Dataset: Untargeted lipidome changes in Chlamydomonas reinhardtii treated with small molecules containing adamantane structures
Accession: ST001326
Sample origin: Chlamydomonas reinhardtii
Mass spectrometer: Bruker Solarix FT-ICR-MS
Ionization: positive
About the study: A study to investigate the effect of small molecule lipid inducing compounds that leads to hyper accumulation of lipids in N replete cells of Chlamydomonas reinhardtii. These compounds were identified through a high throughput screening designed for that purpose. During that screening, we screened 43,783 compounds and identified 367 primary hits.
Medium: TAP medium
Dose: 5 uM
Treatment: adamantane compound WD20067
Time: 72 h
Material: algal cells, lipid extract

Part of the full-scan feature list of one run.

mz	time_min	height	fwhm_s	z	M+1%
854.599	26.30	3.3e6	12	1	59
866.687	26.30	2.9e6	7	-	-
354.278	26.30	2.5e6	15	2	47
432.314	26.31	3.4e6	14	2	60
853.572	26.31	2.8e6	16	-	-
647.921	26.31	2.8e6	3	-	-
772.570	26.31	2.4e6	11	-	-
766.590	26.31	2.3e6	13	-	-
710.537	26.31	2.3e6	11	-	-
647.454	26.31	2.2e6	4	-	-
183.646	26.31	2.1e6	2	-	-
648.391	26.31	2.0e6	4	-	-
732.503	26.32	8.3e6	10	-	-
890.609	26.32	5.2e6	17	1	54
880.543	26.32	1.8e6	17	1	62
380.295	26.33	9.1e6	5	1	9
734.387	26.33	6.1e6	3	-	-
406.293	26.33	5.8e6	13	1	16
890.689	26.33	5.3e6	7	-	-
746.517	26.33	2.3e6	13	-	-
795.540	26.34	8.3e6	13	1	52
864.541	26.34	6.8e6	17	1	59
888.733	26.34	5.5e6	11	-	-
419.308	26.34	4.0e6	12	2	60
853.633	26.34	3.9e6	17	-	-
795.487	26.34	3.6e6	15	1	61
760.387	26.34	3.3e6	8	-	-
854.660	26.34	3.2e6	9	1	66
406.307	26.34	3.1e6	12	2	50
397.781	26.34	2.9e6	11	-	-
1808.990	26.34	2.5e6	7	-	-
795.431	26.34	2.1e6	12	-	-
419.324	26.34	2.1e6	12	2	58
812.507	26.35	9.3e6	15	1	57
838.534	26.35	6.7e6	14	1	60
880.687	26.35	3.5e6	12	1	77
880.607	26.35	3.1e6	15	-	-
864.477	26.35	2.6e6	13	1	59
245.197	26.35	2.2e6	7	-	-
853.692	26.35	2.1e6	10	-	-
1607.189	26.35	1.8e6	7	1	98
812.450	26.36	4.1e6	12	1	60
866.622	26.36	3.5e6	37	-	-
406.794	26.36	3.0e6	13	-	-
1944.590	26.36	2.9e6	9	-	-
840.608	26.37	3.3e6	13	-	-
183.642	26.37	3.3e6	12	-	-
380.821	26.37	2.3e6	10	-	-
928.428	26.37	2.0e6	20	-	-
396.290	26.39	5.2e6	7	-	-
760.702	26.39	4.0e6	4	-	-
190.145	26.39	3.5e6	8	-	-
367.796	26.39	3.5e6	5	-	-
838.472	26.39	3.2e6	14	-	-
954.510	26.39	2.8e6	18	-	-
881.671	26.39	2.1e6	3	-	-
734.644	26.40	7.3e6	3	-	-
409.295	26.40	3.3e6	12	2	44
793.508	26.40	3.2e6	16	-	-
846.606	26.40	1.9e6	12	-	-
409.311	26.40	1.8e6	13	2	56
890.671	26.41	5.5e6	9	1	62
888.588	26.41	3.2e6	21	1	63
253.543	26.42	6.1e6	5	3	27
818.512	26.42	5.2e6	14	1	48
396.314	26.42	4.6e6	16	2	58
772.527	26.42	2.2e6	15	1	50
929.508	26.42	2.0e6	17	1	44
406.319	26.42	2.0e6	15	2	49
190.154	26.43	4.9e6	7	-	-
253.858	26.43	3.4e6	15	-	-
253.870	26.43	3.3e6	9	-	-
354.274	26.43	3.3e6	12	2	45
782.510	26.43	2.9e6	13	1	48
938.588	26.43	2.8e6	10	1	56
854.637	26.43	2.6e6	11	-	-
396.792	26.43	2.5e6	10	-	-
409.322	26.43	2.0e6	9	2	71
871.527	26.44	7.5e6	13	1	55
888.657	26.44	7.4e6	16	1	55
708.417	26.44	6.5e6	13	1	46
792.506	26.44	5.6e6	17	-	-
845.602	26.44	3.2e6	16	-	-
892.630	26.44	2.8e6	29	-	-
854.688	26.44	2.7e6	9	-	-
1807.992	26.44	2.6e6	7	-	-
354.282	26.44	2.0e6	9	2	50
845.656	26.45	4.7e6	14	-	-
183.901	26.45	2.0e6	5	-	-
734.317	26.46	7.4e6	5	-	-
793.567	26.46	7.1e6	17	1	35
954.589	26.46	4.3e6	13	1	63
1944.617	26.46	2.8e6	4	-	-
1632.236	26.46	2.6e6	9	-	-
893.501	26.46	2.3e6	36	1	61
763.589	26.47	7.1e6	28	-	-
840.659	26.47	5.9e6	13	1	43
853.680	26.47	5.0e6	7	-	-
938.654	26.47	4.5e6	12	1	56
782.553	26.47	4.2e6	24	1	42
818.448	26.47	3.7e6	13	-	-
381.291	26.47	3.5e6	11	-	-
766.581	26.47	3.0e6	9	-	-
888.513	26.47	2.3e6	11	1	64
867.625	26.47	1.9e6	11	-	-
709.547	26.49	8.3e6	18	1	28
190.150	26.49	7.8e6	10	-	-
190.146	26.49	6.4e6	9	-	-
190.158	26.49	5.8e6	7	-	-
734.232	26.49	4.8e6	5	-	-
190.397	26.49	2.7e6	13	-	-
760.887	26.49	2.6e6	3	-	-
152.123	26.49	2.4e6	10	-	-
190.400	26.49	2.0e6	11	-	-
380.229	26.49	2.0e6	9	2	45
253.518	26.50	7.9e6	6	3	48
380.245	26.50	5.4e6	23	2	60
892.686	26.50	4.8e6	7	-	-
735.166	26.50	2.9e6	7	-	-
735.058	26.50	2.5e6	5	-	-
253.511	26.50	2.3e6	8	-	-
152.121	26.50	2.0e6	11	-	-
253.525	26.51	6.5e6	20	-	-
792.442	26.51	5.9e6	10	1	54
770.537	26.51	2.9e6	15	-	-
1520.114	26.52	6.9e6	6	-	-
253.554	26.52	6.2e6	5	-	-
735.259	26.52	5.2e6	4	-	-
1494.690	26.52	4.3e6	12	1	53
1443.100	26.52	4.2e6	11	1	58
867.678	26.52	4.0e6	9	-	-
767.621	26.52	2.2e6	12	1	42
647.953	26.52	1.8e6	5	-	-
380.763	26.53	7.2e6	24	-	-
245.188	26.53	6.8e6	11	-	-
183.893	26.53	6.4e6	7	-	-
1605.239	26.53	4.7e6	14	1	101
736.369	26.53	4.1e6	3	-	-
183.890	26.53	2.3e6	9	-	-
190.169	26.53	2.3e6	3	-	-
846.667	26.53	2.2e6	7	-	-
183.896	26.54	8.0e6	15	-	-
245.182	26.54	7.8e6	7	-	-
888.729	26.54	6.5e6	6	-	-
1442.045	26.54	5.0e6	10	-	-
253.875	26.54	4.5e6	6	-	-
747.080	26.54	3.1e6	7	-	-
864.637	26.54	2.8e6	5	-	-
1494.403	26.54	2.4e6	6	1	70
183.906	26.55	9.3e6	3	-	-
244.887	26.55	7.5e6	40	-	-
1493.685	26.55	5.0e6	13	-	-
1468.402	26.55	5.0e6	3	1	79
838.625	26.55	3.1e6	5	-	-
770.515	26.55	2.1e6	10	-	-
734.956	26.55	1.8e6	8	-	-
792.672	26.56	5.8e6	6	-	-
367.344	26.56	4.0e6	11	-	-
761.771	26.56	3.7e6	27	-	-
734.917	26.56	1.9e6	8	-	-
253.557	26.57	8.6e6	7	3	23
190.161	26.57	6.2e6	15	-	-
761.715	26.57	5.6e6	13	-	-
253.879	26.57	5.6e6	16	-	-
762.635	26.57	5.2e6	23	-	-
245.226	26.57	4.8e6	6	-	-
190.165	26.57	4.0e6	15	-	-
871.502	26.57	3.3e6	7	1	64
1493.384	26.57	2.8e6	21	-	-
1522.089	26.59	4.1e6	7	1	47
367.855	26.59	3.4e6	6	-	-
735.800	26.59	3.1e6	22	-	-
1520.101	26.60	7.9e6	15	-	-
1516.073	26.60	2.9e6	14	1	104
1609.208	26.60	2.0e6	7	-	-
367.208	26.60	1.9e6	33	-	-
380.835	26.61	7.8e6	22	-	-
734.821	26.61	5.1e6	8	-	-
245.227	26.61	4.9e6	23	-	-
253.519	26.61	3.6e6	33	-	-
245.536	26.61	2.8e6	19	-	-
747.097	26.61	2.2e6	11	2	106
396.338	26.61	1.9e6	9	-	-
1493.522	26.62	3.8e6	20	1	84
1443.049	26.62	3.3e6	8	-	-
761.226	26.62	2.9e6	5	-	-
1493.092	26.62	2.6e6	15	-	-
253.871	26.62	2.2e6	19	-	-
761.002	26.62	2.2e6	4	-	-
1521.109	26.63	7.2e6	11	-	-
736.308	26.63	3.8e6	17	-	-
253.546	26.63	2.4e6	10	-	-
1493.786	26.64	7.6e6	18	1	99
1494.907	26.64	7.2e6	20	1	51
760.871	26.64	3.0e6	5	-	-
1494.317	26.65	7.5e6	15	1	97
892.704	26.65	7.3e6	19	1	76
766.598	26.65	4.2e6	8	-	-
1471.984	26.65	2.5e6	17	-	-
183.669	26.66	3.0e6	11	-	-
1944.601	26.66	3.0e6	22	-	-
734.973	26.66	2.1e6	19	-	-
1518.084	26.66	1.9e6	11	-	-
734.069	26.67	6.8e6	33	-	-
1493.903	26.67	6.7e6	21	-	-
1469.691	26.67	5.5e6	37	-	-
892.668	26.67	3.8e6	10	-	-
2201.531	26.67	3.3e6	15	1	142
1473.137	26.67	1.8e6	23	-	-
1468.601	26.69	9.0e6	14	3	312
183.916	26.69	7.2e6	19	-	-
737.426	26.69	4.3e6	42	-	-
890.745	26.69	3.9e6	23	1	57
1607.251	26.69	3.6e6	21	1	98
733.927	26.69	2.4e6	20	-	-
1396.981	26.69	2.2e6	19	-	-
890.710	26.69	2.1e6	18	1	70
867.627	26.69	1.8e6	20	-	-
1469.769	26.70	8.3e6	16	-	-
1467.404	26.70	8.2e6	29	2	212
735.073	26.70	5.4e6	19	-	-
793.570	26.70	5.2e6	4	-	-
1469.380	26.70	4.2e6	9	-	-
731.551	26.70	3.9e6	23	-	-
489.793	26.70	3.6e6	11	-	-
154.416	26.70	3.6e6	37	-	-
1470.357	26.70	3.5e6	11	-	-
489.763	26.70	3.2e6	14	-	-
1517.086	26.70	2.7e6	7	-	-
734.931	26.70	2.7e6	29	3	124
734.999	26.70	2.5e6	29	-	-
1557.155	26.70	2.4e6	15	1	103
154.419	26.70	2.0e6	31	-	-
734.158	26.71	9.1e6	13	-	-
734.029	26.71	7.3e6	15	-	-
734.224	26.71	5.6e6	8	-	-
489.466	26.71	4.7e6	14	-	-
734.862	26.71	4.3e6	33	-	-
489.438	26.71	3.5e6	15	-	-
368.044	26.71	3.4e6	23	-	-
735.746	26.71	3.4e6	4	-	-
1466.970	26.71	3.1e6	13	-	-
761.220	26.71	2.7e6	9	-	-
734.902	26.71	2.5e6	43	-	-
735.012	26.71	2.4e6	31	-	-
489.733	26.71	2.3e6	14	-	-
735.041	26.71	2.3e6	7	-	-
489.409	26.71	2.3e6	17	-	-
367.055	26.71	2.0e6	24	-	-
1627.007	26.71	1.9e6	24	-	-
1610.211	26.71	1.9e6	12	-	-
735.175	26.71	1.9e6	15	-	-
841.650	26.72	5.5e6	14	-	-
245.538	26.72	3.8e6	20	-	-
735.149	26.72	3.0e6	12	-	-
1526.123	26.72	2.8e6	20	1	92
1584.175	26.72	2.6e6	14	-	-
368.243	26.72	2.4e6	31	-	-
489.751	26.72	1.9e6	17	-	-
738.549	26.72	1.8e6	31	-	-
733.881	26.72	1.8e6	17	-	-
738.575	26.73	4.3e6	33	-	-
734.889	26.73	2.8e6	37	-	-
368.077	26.73	1.9e6	21	-	-
734.848	26.74	5.0e6	33	-	-
154.421	26.74	3.9e6	31	-	-
367.039	26.74	3.8e6	24	-	-
730.557	26.74	2.3e6	23	-	-
866.589	26.74	2.2e6	7	-	-
1628.024	26.74	2.1e6	11	-	-
245.516	26.74	2.0e6	40	-	-
841.683	26.75	4.8e6	18	-	-
734.000	26.75	3.8e6	25	-	-
734.944	26.75	2.7e6	29	1	52
1583.175	26.75	2.5e6	12	-	-
734.125	26.75	2.5e6	34	-	-
733.965	26.75	2.3e6	27	-	-
760.304	26.76	5.2e6	14	-	-
840.613	26.76	2.8e6	17	-	-
734.876	26.77	3.9e6	28	-	-
396.324	26.77	2.5e6	7	-	-
396.342	26.77	2.4e6	6	-	-
1397.978	26.77	2.3e6	53	-	-
735.027	26.77	2.2e6	31	1	62
1559.169	26.77	2.0e6	19	1	59
367.353	26.78	6.5e6	38	-	-
245.528	26.78	2.9e6	48	-	-
734.985	26.78	2.5e6	28	-	-
1628.003	26.78	2.2e6	10	-	-
735.292	26.80	7.6e6	25	2	46
734.779	26.80	6.7e6	37	1	52
757.547	26.80	5.1e6	45	-	-
1469.471	26.82	5.6e6	17	-	-
735.854	26.82	1.9e6	4	-	-
734.818	26.83	5.0e6	21	-	-
761.656	26.83	4.0e6	7	-	-
1932.027	26.84	5.4e6	38	-	-
1493.681	26.84	2.6e6	25	-	-
760.970	26.84	2.1e6	5	-	-
820.649	26.85	5.5e6	63	1	42
768.624	26.85	5.1e6	16	-	-
734.192	26.85	5.0e6	25	-	-
793.684	26.85	3.8e6	25	-	-
737.628	26.85	2.9e6	33	-	-
1585.183	26.85	2.7e6	16	-	-
767.668	26.85	2.6e6	17	-	-
1396.973	26.85	2.4e6	29	-	-
734.794	26.86	5.4e6	32	-	-
734.219	26.86	5.3e6	13	-	-
736.866	26.86	1.9e6	9	-	-
758.546	26.86	1.8e6	5	-	-
1936.199	26.87	6.0e6	38	-	-
749.586	26.87	4.8e6	15	1	54
760.763	26.87	4.7e6	14	-	-
760.826	26.87	3.2e6	13	2	110
183.668	26.87	3.1e6	13	-	-
761.219	26.87	2.6e6	14	-	-
760.897	26.87	2.6e6	9	-	-
761.148	26.87	2.1e6	7	-	-
760.955	26.87	2.1e6	4	-	-
767.692	26.87	1.8e6	9	-	-
1932.059	26.88	5.3e6	9	-	-
766.669	26.88	4.1e6	15	-	-
929.545	26.88	3.2e6	29	-	-
383.319	26.88	3.0e6	12	2	48
1526.088	26.88	2.0e6	7	-	-
766.534	26.90	6.8e6	9	-	-
766.461	26.90	5.6e6	17	1	58
1940.392	26.90	4.8e6	48	-	-
736.167	26.90	2.0e6	13	-	-
1927.906	26.91	4.2e6	9	-	-
777.571	26.91	2.8e6	25	-	-
1627.976	26.91	1.8e6	5	1	70
760.644	26.92	8.7e6	5	-	-
1936.232	26.92	5.8e6	7	-	-
183.914	26.92	5.6e6	4	-	-
734.244	26.92	3.7e6	14	-	-
1586.166	26.92	2.8e6	5	-	-
1470.698	26.92	1.9e6	37	-	-
736.670	26.93	5.1e6	15	1	18
734.270	26.93	5.1e6	8	-	-
1468.403	26.93	5.0e6	8	1	103
1585.207	26.93	2.9e6	15	-	-
761.692	26.93	2.8e6	5	-	-
736.233	26.93	2.7e6	32	2	128
736.798	26.93	2.4e6	12	-	-
776.565	26.94	4.4e6	35	-	-
760.153	26.94	2.2e6	5	-	-
760.092	26.94	1.8e6	5	-	-
367.743	26.95	9.2e6	32	-	-
245.175	26.95	3.6e6	6	-	-
367.726	26.95	3.5e6	30	-	-
734.914	26.95	2.2e6	21	-	-
244.845	26.96	4.0e6	30	-	-
760.219	26.96	3.2e6	23	-	-
367.721	26.96	2.3e6	4	-	-
760.356	26.97	7.8e6	17	1	48
244.852	26.97	5.5e6	10	-	-
245.222	26.97	4.5e6	7	-	-
734.956	26.97	2.2e6	29	-	-
1611.227	26.97	2.1e6	13	1	98
183.893	26.98	6.3e6	10	-	-
735.260	26.98	5.7e6	8	2	123
736.359	26.98	5.4e6	16	-	-
868.755	26.98	3.6e6	7	-	-
154.422	26.98	2.9e6	5	-	-
1936.199	27.00	5.8e6	3	-	-
1940.399	27.00	4.7e6	7	-	-
1927.874	27.00	4.5e6	3	-	-
880.668	27.00	2.5e6	14	-	-
1396.959	27.00	1.9e6	6	-	-
735.905	27.00	1.8e6	6	-	-
396.313	27.01	6.8e6	5	-	-
735.818	27.01	4.4e6	5	-	-
396.337	27.01	2.4e6	7	-	-
819.466	27.01	2.4e6	46	1	57
792.360	27.01	2.3e6	15	-	-
734.968	27.01	2.3e6	16	-	-
792.436	27.02	7.3e6	29	-	-
868.494	27.02	5.8e6	17	-	-
894.497	27.02	3.4e6	19	1	56
761.676	27.02	3.0e6	3	-	-
928.576	27.03	8.9e6	53	1	50
756.390	27.03	2.1e6	51	1	45
735.033	27.03	2.1e6	5	-	-
735.087	27.03	2.1e6	8	-	-
760.236	27.04	2.9e6	4	-	-
881.670	27.04	1.8e6	15	-	-
767.612	27.05	5.5e6	6	-	-
734.799	27.05	3.8e6	20	-	-
735.155	27.05	2.6e6	3	-	-
1491.075	27.05	1.9e6	7	-	-
897.723	27.06	3.1e6	8	-	-
396.306	27.06	2.7e6	5	-	-
1587.218	27.06	2.4e6	23	-	-
793.664	27.07	3.1e6	10	-	-
842.412	27.07	1.9e6	7	1	58
936.746	27.07	1.8e6	10	-	-
734.267	27.08	4.3e6	4	-	-
869.498	27.08	3.2e6	17	-	-
